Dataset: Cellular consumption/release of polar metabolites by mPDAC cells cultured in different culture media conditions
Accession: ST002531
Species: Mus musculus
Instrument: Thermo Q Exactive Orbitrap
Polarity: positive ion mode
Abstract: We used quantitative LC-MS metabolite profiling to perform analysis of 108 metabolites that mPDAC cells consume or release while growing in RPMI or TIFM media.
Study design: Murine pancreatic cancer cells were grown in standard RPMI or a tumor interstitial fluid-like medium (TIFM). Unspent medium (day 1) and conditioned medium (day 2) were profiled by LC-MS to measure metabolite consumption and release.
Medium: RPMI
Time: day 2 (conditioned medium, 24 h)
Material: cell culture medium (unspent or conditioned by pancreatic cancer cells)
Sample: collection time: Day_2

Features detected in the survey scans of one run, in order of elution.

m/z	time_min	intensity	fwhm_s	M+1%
180.102	4.64	8.2e4	25	-
178.108	4.66	1.6e5	17	-
104.067	4.66	4.7e4	54	-
262.129	4.68	4.9e4	16	-
206.103	4.68	4.7e4	23	-
258.109	4.72	4.1e5	16	-
166.090	4.72	3.2e5	13	-
282.166	4.72	1.3e5	17	-
224.092	4.72	1.1e5	15	-
268.151	4.72	4.5e4	18	-
268.143	4.74	1.0e5	16	-
141.071	4.74	5.2e4	15	-
250.140	4.76	1.1e5	18	-
104.074	4.76	5.9e4	32	-
239.150	4.76	5.2e4	11	-
276.145	4.80	2.0e5	24	-
141.073	4.80	1.5e5	7	-
327.125	4.80	1.1e5	19	-
137.069	4.80	9.8e4	13	-
112.051	4.80	6.6e4	17	-
146.093	4.80	5.8e4	37	-
124.087	4.82	5.9e5	24	-
182.105	4.82	1.5e5	13	-
119.100	4.82	5.0e4	13	-
136.062	4.84	4.9e5	16	6
324.126	4.84	1.8e5	18	-
162.105	4.84	1.4e5	13	-
142.086	4.84	9.7e4	21	-
217.130	4.84	4.5e4	11	-
180.066	4.86	3.1e5	15	14
142.076	4.86	3.0e5	16	-
164.121	4.86	9.6e4	16	-
326.127	4.86	4.3e4	19	-
221.093	4.88	4.8e4	11	-
196.066	4.90	4.8e4	15	-
424.074	4.92	4.4e4	7	-
144.102	4.92	4.4e4	68	-
134.027	4.94	5.2e5	13	-
156.139	4.94	1.5e5	21	-
153.066	4.94	5.1e4	16	-
